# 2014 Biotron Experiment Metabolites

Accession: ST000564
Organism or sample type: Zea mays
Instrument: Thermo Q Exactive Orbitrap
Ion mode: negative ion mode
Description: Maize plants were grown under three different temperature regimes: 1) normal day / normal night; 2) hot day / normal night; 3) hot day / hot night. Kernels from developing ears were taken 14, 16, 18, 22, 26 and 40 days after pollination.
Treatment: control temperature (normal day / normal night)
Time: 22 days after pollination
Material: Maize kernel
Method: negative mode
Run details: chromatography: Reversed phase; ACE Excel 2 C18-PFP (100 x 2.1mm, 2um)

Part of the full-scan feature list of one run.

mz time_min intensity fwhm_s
355.1035 8.24 5.8e4 5
402.1035 8.24 4.6e4 5
83.0245 8.28 1.2e5 76
443.1143 8.28 3.9e4 5
453.1005 8.28 8.2e4 5
196.0613 8.28 3.9e4 5
375.1272 8.29 1.1e5 5
502.0518 8.29 3.4e4 4
440.0801 8.30 2.9e5 5
408.0694 8.30 4.1e4 4
576.0566 8.30 3.2e4 4
508.0681 8.30 8.9e4 4
504.1268 8.31 1.5e5 4
644.1153 8.31 4.5e4 4
572.1137 8.31 5.1e4 5
718.1188 8.31 4.6e4 5
112.9542 8.33 4.5e4 6
90.9806 8.33 3.1e4 10
132.8677 8.33 3.9e5 92
96.9597 8.33 2.0e5 8
89.0240 8.33 1.5e5 21
353.0513 8.33 5.5e4 5
140.9861 8.33 4.1e4 6
134.8650 8.34 2.4e5 86
186.1134 8.35 2.1e5 4
92.0066 8.35 2.1e5 9
136.8631 8.35 1.1e5 87
112.9726 8.35 6.5e4 4
90.9937 8.35 4.5e4 23
254.1010 8.35 3.4e4 4
528.1724 8.37 8.0e4 4
180.9236 8.37 6.0e4 79
75.0081 8.37 9.8e4 5
89.0240 8.38 1.5e5 2
91.0126 8.39 4.7e4 2
92.0066 8.40 2.0e5 3
146.9610 8.40 1.6e5 14
140.9861 8.41 4.4e4 6
207.9311 8.42 9.3e4 188
112.9533 8.43 4.7e4 10
247.1187 8.43 4.4e4 5
96.9597 8.44 2.0e5 6
304.9137 8.44 1.5e5 315
234.9118 8.44 3.9e4 283
248.9090 8.44 7.0e4 423
179.0348 8.45 7.2e4 5
384.1301 8.46 4.0e4 4
92.0066 8.46 2.2e5 4
289.0718 8.47 6.8e4 4
166.9077 8.47 4.8e4 38
383.0611 8.47 4.8e4 5
112.9822 8.48 1.0e5 22
159.0660 8.48 4.6e4 7
140.9861 8.51 5.1e4 6
145.0869 8.53 1.3e5 5
176.9602 8.53 7.0e4 317
719.1927 8.53 4.8e4 15
96.9597 8.54 2.0e5 4
302.1139 8.54 9.7e4 4
112.9724 8.54 7.6e4 2
90.9937 8.54 5.6e4 6
213.0740 8.54 3.4e4 5
144.0454 8.54 3.2e4 5
91.0262 8.54 3.2e4 34
326.0255 8.54 2.7e5 4
75.0081 8.54 1.1e5 12
280.0203 8.55 3.1e5 5
348.0080 8.55 1.3e5 4
146.0611 8.55 1.3e5 4
320.0086 8.55 8.2e4 4
341.9907 8.55 5.7e4 5
409.9781 8.55 5.0e4 5
415.9944 8.55 4.4e4 5
357.9627 8.55 3.4e4 3
185.0816 8.55 3.2e4 10
371.0981 8.56 1.2e5 4
315.9962 8.56 4.6e4 4
394.0122 8.56 6.6e4 4
274.0031 8.56 4.8e4 4
187.0975 8.56 3.4e4 17
353.0514 8.57 5.1e4 5
387.9955 8.57 3.6e4 5
96.9597 8.58 2.3e5 6
383.1181 8.59 6.5e4 9
637.1038 8.59 5.3e4 10
619.0928 8.60 7.9e4 7
544.1657 8.60 3.6e5 4
612.1538 8.60 9.9e4 4
183.9917 8.60 3.1e4 24
164.9474 8.61 1.1e5 622
194.9884 8.61 1.1e5 77
641.0767 8.61 4.2e4 6
680.1416 8.61 3.2e4 4
75.0081 8.61 1.0e5 5
366.1193 8.63 1.1e5 4
96.9597 8.66 2.0e5 2
176.9520 8.66 4.4e4 226
365.1445 8.66 3.1e4 4
121.0294 8.67 1.1e5 16
263.0507 8.67 8.5e4 5
471.2349 8.67 5.6e4 4
195.0636 8.67 2.1e5 5
450.1014 8.67 5.4e4 10
382.1136 8.69 3.3e5 10
96.9597 8.69 1.9e5 2
75.0081 8.69 9.1e4 1
336.1086 8.69 4.8e4 10
92.0066 8.70 2.2e5 20
231.9311 8.70 9.2e4 605
190.9913 8.71 6.9e4 41
140.9861 8.71 4.6e4 7
385.1138 8.71 2.3e5 5
453.1007 8.71 5.6e4 4
191.9322 8.71 3.4e4 58
368.8891 8.72 5.6e4 170
75.0081 8.73 1.0e5 4
90.9937 8.73 4.2e4 3
140.9861 8.73 4.6e4 2
383.0613 8.73 3.5e4 5
96.9597 8.74 2.1e5 2
384.1301 8.74 1.3e5 4
338.1240 8.74 1.0e5 4
372.9016 8.74 8.6e4 237
243.9467 8.74 7.8e4 324
300.9022 8.74 7.6e4 306
452.1169 8.74 3.6e4 4
237.0765 8.75 1.1e5 4
174.9497 8.77 3.7e4 21
96.9597 8.78 1.9e5 3
153.0191 8.79 1.2e5 17
378.9175 8.79 3.1e5 335
75.0081 8.79 8.9e4 2
112.9542 8.79 4.7e4 10
146.9610 8.80 1.9e5 32
96.9597 8.81 1.9e5 2
316.8962 8.82 4.9e4 300
361.2224 8.83 7.2e4 6
78.9585 8.83 3.6e4 52
261.1340 8.84 4.4e4 5
217.1076 8.84 3.9e4 5
357.0699 8.84 2.6e5 5
379.0521 8.84 8.2e4 5
639.1566 8.84 5.3e4 4
140.9861 8.84 4.3e4 2
447.0399 8.84 4.2e4 4
75.0081 8.85 1.0e5 7
512.1772 8.86 1.2e5 8
194.9664 8.86 4.7e4 85
171.0661 8.86 3.5e5 10
96.9597 8.87 2.0e5 5
112.9534 8.87 4.7e4 7
239.0536 8.87 6.3e4 9
140.9861 8.88 4.0e4 2
472.2554 8.89 7.6e4 4
175.9593 8.90 1.8e5 374
322.9137 8.90 6.3e4 309
166.9240 8.92 9.9e4 359
140.9861 8.92 5.4e4 3
550.2177 8.92 4.2e4 5
482.2299 8.92 3.3e4 4
436.2243 8.93 3.0e5 5
78.9585 8.93 3.2e4 26
157.0867 8.93 5.5e4 15
75.0081 8.94 9.7e4 4
557.1406 8.94 8.5e4 7
300.9318 8.95 3.7e4 216
256.0378 8.96 3.9e4 5
281.1392 8.96 3.1e4 4
126.9793 8.96 1.8e5 485
266.0669 8.96 5.3e4 5
178.9490 8.97 1.2e5 362
673.3074 8.98 3.9e4 3
200.1290 8.99 6.3e4 4
140.9861 8.99 5.0e4 5
261.1340 8.99 1.1e5 4
75.0081 8.99 1.0e5 1
75.0081 9.02 9.6e4 2
199.0431 9.02 3.9e5 6
146.9610 9.02 1.8e5 13
267.0306 9.02 5.3e4 6
96.9597 9.03 2.0e5 3
175.0974 9.03 4.1e4 16
244.9473 9.03 3.5e4 145
200.0464 9.04 4.4e4 5
112.9822 9.05 1.1e5 20
446.9054 9.05 1.1e5 243
359.1347 9.05 3.3e4 4
313.1290 9.05 3.1e4 4
163.0399 9.06 1.3e5 5
75.0081 9.06 9.3e4 6
514.8925 9.07 5.1e4 111
246.9364 9.07 4.2e4 273
160.9758 9.07 3.8e4 299
112.9603 9.09 3.2e4 4
96.9597 9.10 2.1e5 2
112.9822 9.10 1.2e5 11
691.2443 9.12 3.2e4 6
297.1343 9.12 4.4e4 4
343.1396 9.13 3.4e5 5
311.9342 9.13 4.1e4 142
179.0746 9.13 5.3e4 7
140.9861 9.14 5.6e4 4
174.9497 9.14 3.5e4 2
361.2225 9.15 9.5e4 7
185.0816 9.16 3.3e4 9
158.9785 9.17 2.2e5 393
736.2096 9.17 4.4e4 10
75.0081 9.18 9.6e4 3
96.9597 9.19 2.0e5 5
89.0240 9.19 1.6e5 49
140.9861 9.19 5.7e4 9
142.9959 9.19 4.6e4 81
164.9272 9.19 2.8e5 538
149.0242 9.20 5.5e4 16
279.1236 9.20 3.3e4 4
82.9713 9.21 3.4e4 523
373.1869 9.22 6.7e4 4
908.2376 9.22 4.2e4 6
89.0240 9.23 1.7e5 17
128.9749 9.25 6.3e4 278
90.9806 9.25 3.3e4 18
146.9610 9.26 1.7e5 5
174.9497 9.28 3.3e4 11
96.9597 9.28 2.0e5 4
297.1342 9.28 3.2e4 5
223.0613 9.29 1.4e5 6
112.9725 9.30 8.4e4 13
96.9597 9.31 2.0e5 2
127.0150 9.32 1.2e5 72
140.9861 9.32 5.5e4 4
193.0505 9.33 3.6e4 6
277.0662 9.33 1.8e5 4
345.0542 9.33 6.3e4 5
204.0663 9.33 3.9e4 4
339.0367 9.33 3.5e4 4
271.0497 9.34 5.2e4 5
75.0081 9.35 1.1e5 10
128.0102 9.36 7.7e4 306
113.1102 9.36 3.3e4 6
313.1292 9.38 5.3e4 6
341.1602 9.38 4.3e4 5
96.9597 9.39 2.2e5 5
98.9555 9.39 4.2e4 76
359.1347 9.40 1.1e5 6
146.9610 9.41 1.7e5 19
145.0869 9.42 2.2e5 11
303.0511 9.42 2.1e5 5
427.1220 9.42 3.2e4 5
371.0381 9.42 3.1e4 4
112.9822 9.43 1.2e5 23
213.0741 9.43 8.2e4 9
804.7111 9.43 3.3e4 15
180.9891 9.44 1.3e5 17
75.0081 9.44 9.7e4 10
91.0266 9.44 3.4e4 8
90.9935 9.45 4.5e4 1
96.9597 9.46 1.9e5 1
805.2097 9.46 3.3e4 11
244.9854 9.46 4.2e5 18
140.9861 9.49 7.2e4 11
199.0972 9.49 7.0e4 6
629.1630 9.49 3.6e4 6
159.9789 9.49 3.2e4 104
112.9531 9.50 4.6e4 5
113.0178 9.51 5.3e4 41
197.9628 9.51 5.8e4 206
643.1871 9.51 4.5e4 5
89.0240 9.52 1.8e5 6
174.9497 9.52 3.3e4 13
112.9542 9.53 5.0e4 22
243.1232 9.54 3.5e4 8
96.9597 9.56 1.9e5 4
75.0081 9.57 9.1e4 3
529.1917 9.58 9.0e4 5
395.2108 9.58 1.5e5 4
214.1446 9.58 1.3e5 4
113.0168 9.58 4.9e4 7
89.0239 9.59 1.7e5 1
140.9861 9.59 6.5e4 6
443.1012 9.59 3.8e4 4
547.1390 9.60 1.8e5 5
473.1338 9.60 1.4e5 5
687.3607 9.60 1.1e5 3
541.1204 9.60 9.5e4 4
441.1529 9.60 8.1e4 3
709.3430 9.60 7.7e4 2
469.1218 9.60 5.6e4 5
777.3311 9.60 3.2e4 2
379.1523 9.61 2.0e5 3
401.1340 9.61 1.2e5 4
227.0927 9.61 9.2e4 5
609.1077 9.61 5.9e4 3
615.1263 9.61 5.9e4 5
463.1363 9.61 3.5e4 4
96.9597 9.63 1.9e5 4
118.9926 9.63 5.0e4 484
146.9610 9.64 1.6e5 4
89.0240 9.66 1.6e5 7
574.1565 9.66 3.9e4 6
93.0075 9.68 1.1e5 49
112.9542 9.69 5.6e4 23
243.1237 9.70 3.8e4 6
96.9597 9.70 2.1e5 6
303.1349 9.71 5.4e4 4
227.1288 9.72 6.7e4 4
113.0179 9.72 4.9e4 7
171.0661 9.72 3.8e4 10
140.9861 9.78 7.0e4 3
112.9724 9.79 8.8e4 13
113.0169 9.79 5.2e4 7
96.9597 9.79 1.9e5 3
237.1128 9.80 8.5e4 5
159.1026 9.81 4.7e4 6
146.9610 9.82 1.7e5 19
140.9861 9.82 7.3e4 5
303.1350 9.82 4.6e4 4
75.0081 9.83 1.0e5 18
170.9443 9.84 1.2e5 165
455.0719 9.85 5.2e4 5
96.9597 9.85 2.0e5 3
112.9532 9.85 5.2e4 7
144.0454 9.85 4.6e4 7
257.1006 9.85 4.4e4 15
409.1761 9.85 3.8e4 5
189.1132 9.86 1.6e5 16
193.0900 9.88 3.4e4 4
171.1027 9.89 1.5e5 16
83.0245 9.89 1.1e5 174
254.9165 9.90 4.3e4 178
442.2444 9.91 7.9e4 4
129.0194 9.91 3.6e4 14
112.9822 9.92 1.3e5 19
439.1868 9.92 8.6e4 4
474.2156 9.92 5.0e4 4
174.9497 9.92 3.6e4 14
697.4176 9.93 3.2e4 4
112.9724 9.95 7.9e4 13
90.9938 9.95 4.6e4 5
201.1133 9.96 3.8e5 4
223.0952 9.96 9.3e4 4
78.9585 9.96 3.5e4 94
146.9235 9.97 4.4e4 214
291.0821 9.98 3.3e4 4
113.0167 9.98 5.7e4 21
562.1574 10.00 1.4e5 4
409.1761 10.01 7.7e4 5
630.1446 10.01 3.2e4 3
228.9935 10.01 3.4e5 36
132.8678 10.01 1.4e5 19
624.1564 10.01 5.0e4 4
578.1515 10.02 1.5e5 4
183.9917 10.02 4.0e4 31
646.1379 10.02 3.7e4 4
96.9597 10.03 2.0e5 2
296.9815 10.03 3.2e4 17
379.9214 10.03 3.2e4 29
146.9610 10.03 1.6e5 5
317.0658 10.03 9.9e4 4
343.2120 10.04 3.7e4 8
89.0240 10.05 1.8e5 37
140.9861 10.06 8.7e4 21
241.1082 10.08 4.6e4 4
239.0924 10.08 4.1e4 5
485.1932 10.08 3.9e4 4
439.1867 10.08 7.8e4 5
137.0243 10.09 2.3e5 10
96.9597 10.10 2.0e5 5
127.0150 10.11 1.2e5 54
75.0081 10.11 1.1e5 17
205.0116 10.11 4.6e4 10
195.1027 10.11 4.5e4 5
181.9762 10.12 9.5e4 422
454.2442 10.12 6.7e4 4
228.1601 10.15 2.1e5 4
296.1476 10.15 3.7e4 4
96.9597 10.16 2.0e5 3
226.9661 10.16 8.1e4 353
347.2438 10.16 4.7e4 3
113.1101 10.16 3.4e4 8
410.9996 10.16 3.2e4 4
685.1990 10.18 3.1e4 5
96.9597 10.19 1.9e5 3
75.0081 10.19 9.3e4 2
91.0127 10.19 5.0e4 13
249.0227 10.19 3.6e4 4
381.0284 10.20 6.3e4 4
154.9960 10.21 6.6e4 237
347.1089 10.22 5.6e4 4
112.9545 10.22 5.1e4 7
449.2760 10.22 3.7e4 5
146.9610 10.23 1.6e5 14
362.9690 10.23 3.1e4 5
96.9597 10.24 1.9e5 4
238.9318 10.24 1.7e5 408
329.2329 10.24 3.8e4 5
112.9534 10.25 5.2e4 8
92.0066 10.26 2.3e5 36
728.2088 10.26 4.2e4 5
913.5296 10.27 6.8e4 2
129.0194 10.27 3.7e4 18
